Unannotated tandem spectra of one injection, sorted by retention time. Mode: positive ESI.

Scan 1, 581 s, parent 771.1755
m/z:
450.988, 752.436, 754.544, 753.430, 751.275, 735.406, 512.064, 671.081, 513.104, 733.389, 527.178, 714.555, 736.553, 721.210
intensity:
100, 88, 74, 48, 33, 24, 21, 18, 17, 17, 16, 15, 15, 14

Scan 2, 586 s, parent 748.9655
m/z:
480.227, 498.204, 481.186, 499.223, 235.999, 482.217, 729.354, 500.283, 237.025, 730.493, 393.235, 731.578, 732.462, 436.069
intensity:
100, 53, 34, 14, 13, 5, 3, 2, 2, 2, 2, 2, 1, 1

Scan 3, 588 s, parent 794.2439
m/z:
326.251, 327.249, 775.378, 777.421, 774.183, 776.342, 774.449, 481.024, 498.161, 335.007, 763.085, 720.397, 483.019, 757.333
intensity:
100, 16, 11, 9, 5, 5, 4, 3, 3, 3, 3, 2, 2, 2

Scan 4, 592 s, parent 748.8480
m/z:
480.184, 498.188, 481.231, 732.418, 499.119, 730.458, 713.316, 482.237, 236.064, 731.380, 730.095, 500.128, 729.311, 630.241
intensity:
100, 39, 34, 15, 13, 10, 9, 9, 9, 9, 6, 5, 4, 4

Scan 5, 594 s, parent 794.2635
m/z:
775.377, 776.490, 777.409, 774.510, 497.087, 326.172, 792.438, 498.147, 291.067, 318.332, 352.971, 731.236, 499.142, 762.399
intensity:
100, 68, 49, 38, 29, 29, 28, 25, 23, 20, 20, 19, 18, 18

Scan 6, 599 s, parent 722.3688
m/z:
705.359, 706.354, 703.231, 704.404, 291.029, 421.055, 617.335, 427.011, 364.939, 702.506, 464.101, 703.503, 407.103, 441.068
intensity:
100, 24, 22, 15, 12, 11, 11, 10, 9, 9, 9, 8, 8, 8

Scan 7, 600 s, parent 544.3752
m/z:
377.117, 378.108, 411.085, 393.094, 175.016, 375.120, 510.171, 269.093, 170.974, 412.123, 173.083, 199.025, 186.965, 295.111
intensity:
100, 25, 20, 19, 13, 7, 6, 6, 6, 4, 4, 4, 3, 3

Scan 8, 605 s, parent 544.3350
m/z:
377.043, 377.235, 337.051, 411.043, 319.042, 378.217, 302.084, 526.716, 377.987, 172.990, 526.203, 392.980, 283.062, 411.344
intensity:
100, 62, 43, 32, 32, 28, 23, 19, 19, 18, 18, 18, 16, 16

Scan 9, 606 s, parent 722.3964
m/z:
705.383, 703.334, 704.336, 687.472, 702.632, 706.263, 522.334, 456.137, 621.022, 632.117, 547.179, 436.955, 706.532, 618.214
intensity:
100, 70, 69, 27, 27, 24, 22, 22, 20, 20, 20, 20, 17, 17

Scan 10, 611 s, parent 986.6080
m/z:
968.661, 480.208, 969.639, 967.603, 966.529, 984.562, 481.211, 496.220, 498.239, 478.149, 970.637, 479.182, 544.198, 984.729
intensity:
100, 89, 55, 45, 37, 29, 28, 26, 24, 21, 20, 14, 12, 11

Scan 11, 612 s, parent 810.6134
m/z:
480.211, 498.219, 793.429, 792.394, 499.213, 791.400, 481.294, 794.451, 482.145, 773.294, 775.320, 790.401, 460.981, 729.162
intensity:
100, 67, 37, 34, 34, 26, 25, 13, 11, 9, 9, 8, 8, 8

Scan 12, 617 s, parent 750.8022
m/z:
482.223, 500.239, 483.237, 236.025, 734.497, 501.250, 484.293, 733.479, 732.614, 236.951, 731.358, 734.698, 502.166, 687.334
intensity:
100, 36, 28, 13, 12, 9, 5, 4, 3, 3, 2, 2, 2, 2

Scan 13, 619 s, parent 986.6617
m/z:
968.647, 480.208, 966.624, 969.648, 984.611, 498.257, 967.578, 983.570, 481.202, 478.186, 497.239, 970.654, 482.209, 541.175
intensity:
100, 87, 58, 55, 44, 38, 34, 26, 24, 20, 18, 17, 15, 13

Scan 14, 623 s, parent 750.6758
m/z:
482.243, 483.233, 733.397, 731.439, 734.514, 732.199, 732.562, 500.214, 733.745, 501.222, 235.976, 714.345, 702.337, 593.241
intensity:
100, 34, 32, 32, 31, 24, 24, 23, 20, 17, 16, 16, 14, 12

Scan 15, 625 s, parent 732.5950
m/z:
715.348, 713.319, 714.470, 716.428, 686.523, 696.352, 419.142, 434.997, 697.268, 687.196, 590.488, 383.928, 349.012, 680.616
intensity:
100, 90, 85, 61, 34, 32, 27, 26, 23, 18, 17, 17, 16, 16

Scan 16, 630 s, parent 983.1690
m/z:
964.616, 478.181, 965.610, 496.184, 966.541, 479.207, 497.210, 480.228, 967.569, 511.078, 523.176, 498.179, 962.485, 481.136
intensity:
100, 71, 70, 35, 30, 25, 11, 11, 10, 8, 7, 6, 6, 6

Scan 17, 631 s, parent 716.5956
m/z:
698.575, 699.338, 460.156, 700.611, 681.349, 388.867, 461.013, 418.935, 657.289, 616.213, 393.102, 697.429, 294.147, 700.232
intensity:
100, 98, 71, 38, 28, 25, 24, 22, 18, 18, 18, 18, 17, 17

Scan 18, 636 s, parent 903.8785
m/z:
442.958, 886.544, 884.364, 479.080, 885.382, 465.079, 463.052, 461.074, 444.028, 869.560, 867.402, 459.173, 476.990, 885.763
intensity:
100, 44, 35, 33, 26, 24, 24, 22, 16, 16, 15, 14, 14, 13

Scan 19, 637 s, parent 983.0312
m/z:
964.586, 966.603, 965.574, 478.212, 963.517, 480.116, 539.165, 499.145, 479.053, 495.143, 525.119, 467.112, 937.567, 945.478
intensity:
100, 97, 75, 64, 56, 40, 38, 28, 26, 22, 21, 20, 20, 19

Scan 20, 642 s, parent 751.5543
m/z:
569.197, 732.449, 733.425, 570.212, 734.448, 733.163, 715.404, 734.608, 482.109, 571.141, 706.258, 438.032, 553.367, 735.306
intensity:
100, 70, 44, 30, 27, 26, 25, 22, 19, 19, 19, 18, 17, 17

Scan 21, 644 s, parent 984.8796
m/z:
966.678, 480.226, 967.625, 498.230, 968.620, 481.241, 499.261, 482.211, 622.381, 393.092, 967.114, 964.744, 624.272, 704.393
intensity:
100, 65, 54, 26, 22, 21, 5, 4, 3, 2, 2, 2, 2, 2

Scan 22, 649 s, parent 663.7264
m/z:
284.964, 645.300, 300.921, 301.902, 644.309, 551.203, 632.331, 633.444, 628.204, 250.833, 607.274, 223.109, 480.998, 647.301
intensity:
100, 82, 80, 67, 63, 58, 45, 39, 37, 35, 33, 32, 31, 30

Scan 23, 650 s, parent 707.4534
m/z:
689.367, 525.120, 688.223, 705.400, 646.305, 691.166, 672.365, 524.135, 388.991, 475.033, 671.195, 394.022, 662.173, 260.937
intensity:
100, 94, 93, 71, 64, 62, 62, 60, 48, 44, 43, 42, 37, 37

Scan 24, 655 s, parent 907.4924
m/z:
481.119, 449.119, 482.087, 450.103, 479.210, 355.095, 451.123, 480.138, 478.144, 889.458, 465.135, 461.112
intensity:
100, 57, 17, 14, 7, 6, 3, 2, 2, 2, 1, 1

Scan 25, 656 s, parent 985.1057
m/z:
966.632, 967.605, 480.169, 498.243, 968.608, 481.124, 559.222, 557.225, 499.247, 449.059, 555.191, 556.184, 558.133, 965.617
intensity:
100, 70, 58, 33, 21, 14, 13, 11, 10, 10, 10, 8, 7, 6

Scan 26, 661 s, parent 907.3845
m/z:
479.124, 481.108, 449.130, 480.115, 465.098, 450.101, 482.072, 467.081, 463.126, 451.126, 888.474, 447.119, 889.477, 887.473
intensity:
100, 53, 31, 31, 10, 7, 7, 6, 5, 4, 3, 3, 2, 2

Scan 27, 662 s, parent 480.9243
m/z:
371.012, 355.042, 353.033, 371.991, 356.026, 246.866, 373.072, 461.110, 325.036, 463.099, 372.323, 357.084, 407.304, 309.054
intensity:
100, 98, 26, 19, 19, 8, 6, 5, 5, 4, 3, 3, 3, 3

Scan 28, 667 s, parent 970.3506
m/z:
952.653, 480.213, 953.610, 481.215, 498.214, 511.127, 950.672, 954.707, 951.662, 968.605, 499.293, 478.256, 512.177, 483.109
intensity:
100, 58, 42, 27, 26, 17, 14, 14, 12, 8, 7, 7, 7, 6

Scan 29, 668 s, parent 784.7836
m/z:
766.490, 765.340, 767.344, 750.478, 738.314, 766.214, 748.286, 769.448, 703.287, 565.209, 768.218, 768.491, 423.272, 357.075
intensity:
100, 87, 77, 46, 30, 29, 27, 27, 26, 26, 25, 25, 24, 23

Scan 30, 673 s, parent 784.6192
m/z:
766.422, 767.529, 768.628, 765.250, 753.303, 765.499, 703.246, 739.349, 488.085, 782.629, 767.237, 748.554, 658.232, 747.371
intensity:
100, 63, 53, 46, 42, 42, 40, 38, 32, 29, 28, 28, 27, 25

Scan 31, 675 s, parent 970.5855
m/z:
952.595, 480.212, 968.666, 950.648, 951.602, 953.615, 498.236, 482.237, 954.659, 496.172, 481.156, 465.086, 478.181, 479.113
intensity:
100, 85, 81, 69, 68, 61, 41, 29, 25, 22, 21, 20, 19, 19

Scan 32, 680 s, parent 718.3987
m/z:
700.492, 503.094, 670.611, 701.605, 671.504, 702.475, 699.344, 698.373, 716.402, 463.087, 423.030, 563.149, 698.590, 503.977
intensity:
100, 79, 69, 55, 29, 28, 28, 20, 13, 13, 13, 12, 11, 9

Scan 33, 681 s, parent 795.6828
m/z:
776.487, 777.305, 675.317, 482.188, 713.222, 758.432, 750.316, 778.368, 735.442, 712.471, 500.267, 527.011, 778.524, 777.449
intensity:
100, 70, 29, 29, 23, 22, 22, 21, 20, 17, 17, 16, 16, 15

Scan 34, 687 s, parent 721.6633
m/z:
703.393, 693.452, 704.422, 407.021, 455.112, 701.438, 702.382, 675.441, 487.118, 318.967, 694.486, 436.083, 486.170, 337.132
intensity:
100, 60, 45, 37, 36, 32, 32, 30, 25, 23, 21, 19, 19, 17

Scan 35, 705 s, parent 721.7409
m/z:
313.121, 314.150, 391.107, 702.464, 703.484, 483.117, 703.217, 701.374, 392.093, 704.555, 425.018, 704.306, 705.380, 580.296
intensity:
100, 20, 18, 18, 14, 12, 9, 9, 7, 7, 6, 4, 4, 3

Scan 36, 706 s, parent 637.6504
m/z:
357.030, 359.089, 300.977, 618.168, 620.374, 337.054, 619.256, 448.221, 358.093, 303.047, 335.092, 621.246, 442.023, 451.122
intensity:
100, 51, 48, 33, 23, 17, 15, 15, 15, 15, 14, 13, 9, 9

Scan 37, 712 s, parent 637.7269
m/z:
357.061, 337.053, 358.083, 358.990, 618.180, 608.554, 301.052, 588.334, 303.003, 260.013, 620.053, 485.054, 256.115, 359.201
intensity:
100, 41, 28, 26, 25, 25, 24, 23, 22, 21, 20, 19, 19, 18

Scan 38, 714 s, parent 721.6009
m/z:
701.424, 702.472, 691.404, 703.307, 335.087, 317.007, 719.448, 675.329, 704.325, 692.471, 318.074, 673.401, 685.375, 485.201
intensity:
100, 56, 26, 25, 21, 19, 16, 13, 12, 10, 8, 8, 8, 8

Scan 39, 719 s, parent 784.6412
m/z:
765.460, 393.057, 766.367, 767.484, 766.545, 740.291, 764.447, 768.433, 748.435, 782.941, 749.411, 487.048, 782.461, 721.245
intensity:
100, 94, 80, 71, 63, 57, 51, 50, 44, 44, 42, 41, 39, 36

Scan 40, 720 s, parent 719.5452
m/z:
701.402, 700.510, 702.515, 702.308, 682.409, 717.366, 407.068, 670.467, 564.266, 684.456, 408.051, 658.280, 699.489, 675.311
intensity:
100, 88, 40, 23, 19, 19, 18, 18, 18, 14, 14, 14, 13, 13

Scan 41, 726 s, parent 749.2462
m/z:
467.146, 731.398, 645.249, 562.285, 729.403, 732.532, 730.369, 470.280, 729.151, 497.079, 468.061, 732.262, 703.298, 466.165
intensity:
100, 67, 64, 58, 51, 48, 43, 41, 34, 33, 28, 27, 26, 25

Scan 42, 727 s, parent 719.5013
m/z:
701.384, 700.512, 407.041, 702.426, 675.336, 682.571, 703.436, 699.298, 699.511, 631.234, 336.995, 670.469, 392.079, 465.103
intensity:
100, 94, 83, 68, 35, 34, 34, 33, 27, 25, 20, 20, 19, 18

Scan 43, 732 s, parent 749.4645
m/z:
467.062, 645.298, 646.284, 732.486, 709.366, 729.421, 730.331, 731.271, 731.482, 468.122, 466.094, 319.210, 733.483, 645.445
intensity:
100, 96, 72, 56, 55, 50, 44, 40, 29, 28, 26, 23, 22, 21

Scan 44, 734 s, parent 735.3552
m/z:
467.076, 717.320, 716.529, 468.124, 718.361, 715.603, 718.601, 715.279, 689.428, 719.604, 480.124, 717.525, 697.483, 733.354
intensity:
100, 60, 48, 46, 41, 37, 32, 31, 31, 24, 21, 21, 19, 19

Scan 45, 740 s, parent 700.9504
m/z:
682.618, 684.487, 683.428, 654.525, 665.557, 683.677, 663.308, 408.113, 681.474, 652.409, 640.345, 655.409, 286.855, 653.535
intensity:
100, 89, 57, 38, 32, 19, 15, 14, 13, 12, 12, 12, 11, 11

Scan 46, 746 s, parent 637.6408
m/z:
358.949, 335.096, 356.967, 357.120, 620.293, 303.146, 592.214, 619.286, 465.084, 514.166, 360.075, 604.251, 466.086, 337.059
intensity:
100, 95, 75, 58, 58, 50, 49, 44, 43, 43, 40, 40, 38, 34

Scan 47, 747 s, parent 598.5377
m/z:
458.165, 459.207, 216.003, 473.216, 580.430, 342.077, 217.035, 579.373, 227.059, 442.072, 581.171, 462.211, 416.223, 342.970
intensity:
100, 30, 21, 13, 12, 9, 7, 7, 6, 6, 6, 5, 5, 5

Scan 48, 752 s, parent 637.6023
m/z:
357.021, 620.257, 621.317, 618.360, 380.170, 619.184, 359.091, 619.355, 594.335, 301.105, 379.883, 519.397, 465.146, 539.095
intensity:
100, 93, 88, 69, 62, 61, 57, 44, 41, 41, 40, 37, 37, 37

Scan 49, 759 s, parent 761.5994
m/z:
493.057, 494.096, 743.311, 431.070, 432.110, 495.098, 511.093, 741.427, 475.080, 699.338, 272.895, 449.087, 744.243, 673.225
intensity:
100, 24, 21, 16, 11, 11, 11, 11, 11, 7, 7, 7, 7, 6

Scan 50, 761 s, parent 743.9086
m/z:
725.256, 726.311, 724.487, 479.078, 727.361, 495.081, 463.085, 489.229, 725.552, 601.390, 477.131, 461.172, 708.344, 685.347
intensity:
100, 73, 56, 51, 47, 41, 35, 30, 25, 24, 22, 21, 18, 18

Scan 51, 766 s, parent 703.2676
m/z:
683.628, 684.514, 686.603, 685.377, 668.436, 683.236, 619.204, 615.221, 291.003, 657.472, 616.301, 656.412, 531.289, 272.956
intensity:
100, 94, 49, 40, 30, 26, 24, 19, 15, 14, 14, 14, 13, 12

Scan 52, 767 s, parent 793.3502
m/z:
381.142, 433.133, 434.116, 382.139, 773.465, 775.415, 513.177, 776.488, 435.084, 791.497, 709.146, 774.553, 383.146, 514.260
intensity:
100, 67, 23, 19, 18, 9, 8, 8, 7, 6, 4, 4, 4, 3

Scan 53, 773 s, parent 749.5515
m/z:
341.160, 617.345, 395.076, 288.955, 709.269, 339.063, 467.163, 747.435, 438.071, 465.107, 306.917, 481.153, 731.483, 645.332
intensity:
100, 92, 84, 68, 68, 62, 61, 55, 54, 53, 51, 50, 47, 47

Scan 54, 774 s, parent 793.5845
m/z:
381.163, 773.428, 791.513, 775.476, 776.469, 513.260, 621.367, 710.325, 382.075, 433.128, 512.178, 434.133, 774.468, 510.980
intensity:
100, 97, 87, 70, 68, 55, 44, 36, 34, 33, 27, 25, 23, 21

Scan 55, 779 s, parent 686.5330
m/z:
668.546, 638.573, 669.506, 639.586, 666.652, 667.671, 670.521, 543.351, 640.614, 457.202, 544.325, 392.146, 418.118, 310.007
intensity:
100, 67, 52, 32, 18, 11, 8, 7, 6, 6, 6, 5, 4, 3

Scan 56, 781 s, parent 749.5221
m/z:
339.073, 395.058, 617.332, 438.099, 312.985, 423.092, 618.304, 465.089, 437.103, 367.103, 709.260, 729.299, 747.547, 325.101
intensity:
100, 92, 89, 78, 66, 49, 43, 40, 37, 34, 34, 33, 33, 32

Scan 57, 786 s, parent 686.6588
m/z:
667.600, 668.547, 669.543, 638.583, 666.605, 649.596, 639.451, 669.247, 638.372, 640.578, 278.971, 493.215, 349.015, 454.897
intensity:
100, 54, 18, 15, 12, 10, 10, 7, 6, 5, 5, 5, 5, 4

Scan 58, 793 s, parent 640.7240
m/z:
283.092, 284.148, 623.351, 283.189, 621.293, 604.421, 472.961, 431.991, 622.334, 246.978, 394.080, 203.058, 235.076, 621.410
intensity:
100, 19, 18, 13, 11, 6, 5, 5, 5, 4, 4, 4, 4, 4

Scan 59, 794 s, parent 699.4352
m/z:
682.511, 617.217, 681.387, 680.410, 336.931, 653.293, 442.164, 679.465, 344.080, 682.724, 697.491, 655.352, 613.382, 533.203
intensity:
100, 34, 29, 27, 20, 19, 16, 14, 13, 12, 12, 11, 11, 11

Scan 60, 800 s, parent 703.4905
m/z:
683.664, 685.433, 684.495, 419.004, 686.515, 659.218, 620.135, 657.212, 685.074, 531.220, 420.016, 687.300, 646.588, 282.992
intensity:
100, 86, 70, 69, 64, 60, 59, 58, 57, 50, 48, 46, 40, 39

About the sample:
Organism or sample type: Fungi
MS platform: amaZon X
Preparation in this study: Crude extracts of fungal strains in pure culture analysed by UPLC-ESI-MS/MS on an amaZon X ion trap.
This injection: setting: root endosphere isolate; method: UPLC-ESI-MS/MS, amaZon X; material: crude extract of pure fungal culture
Dataset: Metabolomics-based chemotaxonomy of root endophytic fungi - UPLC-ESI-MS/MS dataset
